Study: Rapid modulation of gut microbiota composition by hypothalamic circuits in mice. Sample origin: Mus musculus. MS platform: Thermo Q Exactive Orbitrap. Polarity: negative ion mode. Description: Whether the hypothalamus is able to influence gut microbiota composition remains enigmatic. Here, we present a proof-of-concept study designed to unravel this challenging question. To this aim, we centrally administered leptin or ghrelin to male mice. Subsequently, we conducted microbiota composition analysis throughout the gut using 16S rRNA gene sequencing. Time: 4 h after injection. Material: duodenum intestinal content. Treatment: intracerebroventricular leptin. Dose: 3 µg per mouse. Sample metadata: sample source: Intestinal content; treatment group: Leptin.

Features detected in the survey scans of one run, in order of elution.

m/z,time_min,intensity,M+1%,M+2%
91.0014,0.29,4.6e5,-,-
182.9827,0.29,3.6e5,-,-
173.0472,0.29,3.9e4,-,-
94.0122,0.35,2.5e4,-,-
193.8160,0.40,2.8e4,-,-
164.8403,0.46,5.1e4,-,-
112.0167,0.46,3.0e4,-,-
90.9890,0.46,2.4e4,-,-
94.9726,0.51,2.8e4,-,-
101.0255,0.51,2.6e4,-,-
98.9077,0.51,2.3e4,-,-
203.0568,0.51,2.2e4,-,-
133.0155,0.56,7.3e5,-,-
216.8540,0.56,2.1e5,-,-
150.8877,0.56,8.7e4,-,-
112.9911,0.56,6.3e4,-,-
232.9317,0.56,5.5e4,-,-
96.9231,0.56,5.5e4,-,-
61.9900,0.56,5.0e4,-,-
166.0553,0.56,2.9e4,-,-
113.0257,0.56,2.5e4,-,-
172.8690,0.56,2.1e4,-,-
182.9982,0.62,2.8e5,-,-
229.0064,0.62,2.0e5,-,-
91.0002,0.62,1.8e5,-,-
228.9851,0.62,1.7e5,-,-
90.9814,0.62,1.4e5,-,-
229.0133,0.62,4.5e4,-,-
183.0578,0.62,4.3e4,-,-
157.0128,0.62,3.7e4,-,-
169.0153,0.62,3.0e4,-,-
193.0516,0.62,2.8e4,-,-
453.3052,0.62,2.0e4,-,-
177.9139,0.62,2.0e4,-,-
124.0417,0.62,1.9e4,-,-
83.0255,0.67,4.5e5,-,-
66.0097,0.67,3.9e5,-,-
330.9191,0.67,9.3e4,-,-
182.9239,0.67,7.1e4,-,-
140.9874,0.67,6.4e4,-,-
228.9029,0.67,4.0e4,-,-
191.1081,0.67,2.4e4,-,-
204.0422,0.67,2.4e4,-,-
109.0169,0.67,2.3e4,-,-
147.0211,0.67,2.1e4,-,-
211.0361,0.67,2.0e4,-,-
183.0007,0.72,1.4e5,-,-
183.0052,0.72,1.3e5,-,-
137.0004,0.72,4.6e4,-,-
112.0417,0.72,2.2e4,-,-
293.1783,0.83,7.4e5,-,-
309.1740,0.83,5.5e5,-,-
303.2331,0.89,8.1e5,24,-
567.3006,0.89,5.1e5,-,-
565.2848,0.89,3.2e5,-,-
353.2004,0.89,2.8e5,-,-
295.2281,0.94,5.3e5,-,-
279.2329,0.94,3.6e5,-,-
375.2755,0.94,3.5e5,-,-
377.1988,0.94,3.4e5,-,-
401.2918,0.94,2.7e5,-,-
423.3482,0.94,2.3e5,-,-
363.1817,0.94,1.3e5,-,-
267.1601,0.94,1.0e5,-,-
325.2387,0.94,9.6e4,-,-
255.2330,0.94,6.0e4,-,-
301.2386,0.94,4.5e4,-,-
129.0570,1.00,7.0e5,-,-
349.2414,1.00,3.9e5,-,-
361.2024,1.00,3.6e5,-,-
187.0985,1.00,3.3e5,-,-
131.0726,1.00,3.0e5,-,-
391.1786,1.00,1.5e5,-,-
158.0833,1.00,1.4e5,-,-
91.0148,1.00,4.0e4,-,-
79.9547,1.00,3.7e4,-,-
219.0311,1.06,5.6e5,-,-
135.9722,1.06,4.5e5,-,-
494.2580,1.06,3.8e5,-,-
66.0097,1.06,3.7e5,-,-
96.0099,1.06,3.0e5,-,-
510.2527,1.06,2.6e5,-,-
166.0156,1.06,2.4e5,-,-
331.1223,1.11,8.0e5,-,-
313.0994,1.11,4.5e5,12,32
139.0049,1.11,1.1e5,-,-
144.0465,1.11,1.0e5,-,-
121.0307,1.17,8.0e5,-,-
340.1187,1.17,7.7e5,11,-
138.0208,1.17,5.3e5,-,-
121.0056,1.17,3.3e5,-,-
185.0827,1.17,2.8e5,-,-
134.8959,1.17,1.6e5,-,-
132.0500,1.17,1.4e5,-,-
126.0209,1.17,6.7e4,-,-
69.0094,1.17,6.0e4,-,-
153.0316,1.17,5.9e4,-,-
148.0450,1.23,6.7e5,-,-
141.9249,1.23,6.7e5,-,-
281.0989,1.23,6.6e5,-,-
